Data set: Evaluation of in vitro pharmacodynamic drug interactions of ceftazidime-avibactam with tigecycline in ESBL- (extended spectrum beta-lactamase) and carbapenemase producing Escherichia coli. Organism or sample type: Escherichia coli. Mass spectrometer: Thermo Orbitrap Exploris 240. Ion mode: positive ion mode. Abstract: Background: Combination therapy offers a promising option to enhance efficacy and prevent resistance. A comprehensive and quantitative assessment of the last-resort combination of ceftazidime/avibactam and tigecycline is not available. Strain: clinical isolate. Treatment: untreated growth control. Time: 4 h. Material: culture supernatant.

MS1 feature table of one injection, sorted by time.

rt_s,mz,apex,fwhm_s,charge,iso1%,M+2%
2,86.0963,3.6e6,9,-,-,-
3,104.0705,1.1e6,6,-,-,-
3,74.0599,6.1e5,5,-,-,-
8,147.1126,7.3e5,10,-,-,-
9,150.0581,2.3e6,4,-,-,-
9,74.0599,5.6e5,9,-,-,-
10,166.0861,3.9e6,6,-,-,-
10,118.0861,2.6e6,9,-,-,-
11,132.1017,5.8e6,11,-,-,-
14,150.0581,2.4e6,6,-,-,-
15,132.0653,1.7e6,9,-,-,-
16,90.0548,2.0e6,4,-,-,-
16,60.0443,8.6e5,8,-,-,-
16,74.0599,5.8e5,9,-,-,-
16,102.0548,5.1e5,21,-,-,-
16,106.0497,5.0e5,13,-,-,-
18,132.1017,5.6e6,6,-,-,-
19,90.0548,2.0e6,3,-,-,-
20,60.0443,8.6e5,4,-,-,-
22,118.0861,2.7e6,15,-,-,-
22,72.0806,1.9e6,11,-,-,-
22,147.1126,7.0e5,7,-,-,-
22,130.0861,6.1e5,4,-,-,-
23,90.0548,1.9e6,7,-,-,-
25,70.0650,2.8e6,3,-,-,-
26,60.0443,9.2e5,7,-,-,-
27,72.0806,1.8e6,3,-,-,-
28,86.0963,3.4e6,9,-,-,-
28,104.0705,1.1e6,22,-,-,-
28,74.0599,5.8e5,8,1,6,-
29,72.0806,1.8e6,5,-,-,-
33,86.0963,3.2e6,4,-,-,-
33,70.0649,2.9e6,30,-,-,-
33,72.0806,1.9e6,21,-,-,-
33,130.0861,5.9e5,14,-,-,-
33,74.0599,5.8e5,7,-,-,-
35,86.0963,3.3e6,22,-,-,-
37,132.1016,5.3e6,8,-,-,-
42,654.3312,3.6e6,6,1,37,8
42,637.3045,2.0e6,5,1,35,7
42,708.5106,1.2e6,7,1,45,13
42,778.5157,5.3e5,10,1,55,-
42,485.2895,4.8e6,6,1,34,11
42,502.3160,2.9e6,6,1,36,-
42,464.3579,1.1e6,5,-,-,-
42,422.2536,8.8e5,5,1,27,-
42,506.2957,8.3e5,5,-,-,-
42,508.3840,7.4e5,6,1,34,-
42,685.4347,7.1e5,7,1,52,-
42,420.3318,6.3e5,6,-,-,-
42,405.2265,5.5e5,5,1,23,-
42,530.3472,5.4e5,5,-,-,-
42,552.4103,5.2e5,5,-,-,-
43,680.4793,5.5e6,9,1,46,12
43,338.3415,3.7e6,8,1,23,-
43,468.3892,2.8e6,5,1,22,-
43,512.4154,2.8e6,6,1,32,-
43,424.3631,2.7e6,5,1,21,-
43,556.4414,2.5e6,5,1,34,-
43,406.2434,2.4e6,5,1,19,-
43,600.4675,2.0e6,5,1,35,-
43,644.4935,1.5e6,5,1,35,-
43,380.3369,1.5e6,5,1,23,-
43,482.4049,1.2e6,5,1,20,-
43,269.1382,1.1e6,6,-,-,-
43,526.4310,1.1e6,5,1,36,-
43,363.3104,1.1e6,5,1,24,-
43,418.2434,9.6e5,6,1,22,-
43,570.4570,9.5e5,5,1,34,-
43,688.5195,9.4e5,5,1,42,-
43,438.3787,9.4e5,6,1,25,-
43,496.4205,9.4e5,7,1,30,-
43,540.4466,9.3e5,6,1,36,-
43,318.2401,8.9e5,5,1,25,-
43,584.4727,8.6e5,6,1,37,-
43,319.2840,8.5e5,5,1,19,-
43,614.4832,7.8e5,6,1,35,-
43,452.3944,7.7e5,7,1,32,-
43,404.2278,7.7e5,4,-,-,-
43,333.2998,7.3e5,6,1,26,-
43,241.1433,7.2e5,6,-,-,-
43,658.5093,7.1e5,5,1,32,-
43,357.1907,6.8e5,6,-,-,-
43,394.3525,6.4e5,5,-,-,-
43,475.2970,6.3e5,7,1,27,-
43,408.3682,6.2e5,7,-,-,-
43,628.4987,6.0e5,7,1,49,-
43,350.3264,6.0e5,5,-,-,-
43,732.5457,5.9e5,7,1,42,-
44,504.3233,1.2e6,7,1,28,-
44,454.3525,6.6e5,7,-,-,-
44,468.3684,5.7e5,6,-,-,-
45,268.2270,4.7e6,6,1,18,-
45,280.2633,4.7e6,7,1,22,-
45,536.1650,3.5e6,7,1,37,28
45,432.2379,2.0e6,7,-,-,-
45,263.2368,6.3e5,6,-,-,-
45,251.2004,5.5e5,6,-,-,-
46,326.3779,6.2e6,7,1,24,3
46,387.1929,3.8e6,7,1,23,-
46,312.2531,3.4e6,7,1,17,11
46,292.2270,3.0e6,7,1,21,-
46,310.2375,2.6e6,7,1,18,-
46,314.2688,2.3e6,7,1,20,-
46,334.2350,1.2e6,7,1,18,-
46,336.2507,1.1e6,6,1,19,-
46,338.2663,8.3e5,5,-,-,-
46,350.2300,7.5e5,6,-,-,-
46,277.2160,7.3e5,6,-,-,-
46,322.2011,6.4e5,7,1,25,-
46,322.1582,6.4e5,5,-,-,-
47,294.2425,5.5e6,7,1,17,-
47,298.2738,4.1e6,6,1,18,-
47,316.2844,2.3e6,6,1,21,-
47,313.2484,2.1e6,5,1,18,-
47,252.2321,1.7e6,6,-,-,-
47,228.1956,1.4e6,9,-,-,-
47,279.2317,9.1e5,7,-,-,-
47,295.2265,6.1e5,6,-,-,-
48,370.2698,6.1e6,4,-,-,-
48,299.2327,3.2e6,5,1,15,-
48,347.2327,2.0e6,4,1,21,-
48,278.2476,2.0e6,5,1,18,-
48,333.2170,2.0e6,5,-,-,-
48,330.2636,1.6e6,4,-,-,-
48,341.2069,1.3e6,4,-,-,-
48,226.1800,1.2e6,9,-,-,-
48,328.2480,1.1e6,5,-,-,-
48,200.1644,1.1e6,5,-,-,-
48,270.2426,1.0e6,6,-,-,-
48,309.2269,8.1e5,3,-,-,-
48,186.1487,7.6e5,5,-,-,-
48,308.2219,7.6e5,6,-,-,-
48,270.3153,5.8e5,6,-,-,-
48,266.2113,5.4e5,5,-,-,-
49,356.2541,4.2e6,4,-,-,-
49,327.1912,2.6e6,4,-,-,-
49,297.2170,2.4e6,4,-,-,-
49,467.3225,2.2e6,4,-,-,-
49,332.2794,1.5e6,4,-,-,-
49,344.2429,1.4e6,6,-,-,-
49,331.2006,1.2e6,4,-,-,-
49,181.1334,8.7e5,5,-,-,-
49,349.2118,7.9e5,4,-,-,-
49,315.1911,6.8e5,6,-,-,-
49,372.2488,6.5e5,4,-,-,-
49,352.2233,6.0e5,6,-,-,-
50,271.2014,6.4e6,5,1,14,-
50,213.1595,4.6e6,5,1,11,-
50,354.2385,2.4e6,6,1,16,-
50,305.1856,2.2e6,4,-,-,-
50,158.1174,2.2e6,11,-,-,-
50,261.1595,1.6e6,4,-,-,-
50,368.2540,1.4e6,3,-,-,-
50,425.2756,1.1e6,5,-,-,-
50,301.2117,9.6e5,5,-,-,-
50,341.2432,9.0e5,6,-,-,-
50,381.2146,8.1e5,6,-,-,-
50,358.3676,7.9e5,4,-,-,-
50,402.2383,7.0e5,4,-,-,-
50,400.2439,5.8e5,6,-,-,-
50,569.3141,5.7e5,5,-,-,-
50,370.2337,5.6e5,6,-,-,-
50,414.2598,5.4e5,4,-,-,-
50,170.1174,5.2e5,18,-,-,-
51,470.2968,6.5e6,6,-,-,-
51,489.3066,5.0e6,4,-,-,-
51,782.5371,4.5e6,3,1,47,-
51,392.2539,4.0e6,4,-,-,-
51,257.1858,3.5e6,10,1,16,-
51,768.5214,2.9e6,4,-,-,-
51,376.2226,2.8e6,4,-,-,-
51,459.2598,2.7e6,6,1,25,-
51,471.2809,2.7e6,5,-,-,-
51,229.1003,2.7e6,10,-,-,-
51,218.2112,2.4e6,4,1,15,-
51,246.2425,1.8e6,3,-,-,-
51,193.1697,1.8e6,3,-,-,-
51,525.3025,1.7e6,3,-,-,-
51,669.4173,1.6e6,8,-,-,-
51,596.3395,1.6e6,3,-,-,-
51,552.3747,1.6e6,6,-,-,-
51,324.1914,1.4e6,4,-,-,-
51,346.2605,1.1e6,4,-,-,-
51,770.5376,1.1e6,3,-,-,-
51,344.2279,9.9e5,5,-,-,-
51,408.2490,9.3e5,6,-,-,-
51,471.2920,9.3e5,3,-,-,-
51,291.1700,9.2e5,14,-,-,-
51,442.2656,9.1e5,4,-,-,-
51,683.3713,9.0e5,4,-,-,-
51,454.2655,8.7e5,5,-,-,-
51,764.4291,8.7e5,3,-,-,-
51,582.3244,7.9e5,4,-,-,-
51,239.1488,7.5e5,4,-,-,-
51,417.2165,7.0e5,6,-,-,-
51,697.4483,7.0e5,3,-,-,-
51,413.2391,6.5e5,3,-,-,-
51,526.3229,6.0e5,12,-,-,-
51,300.2012,6.0e5,3,-,-,-
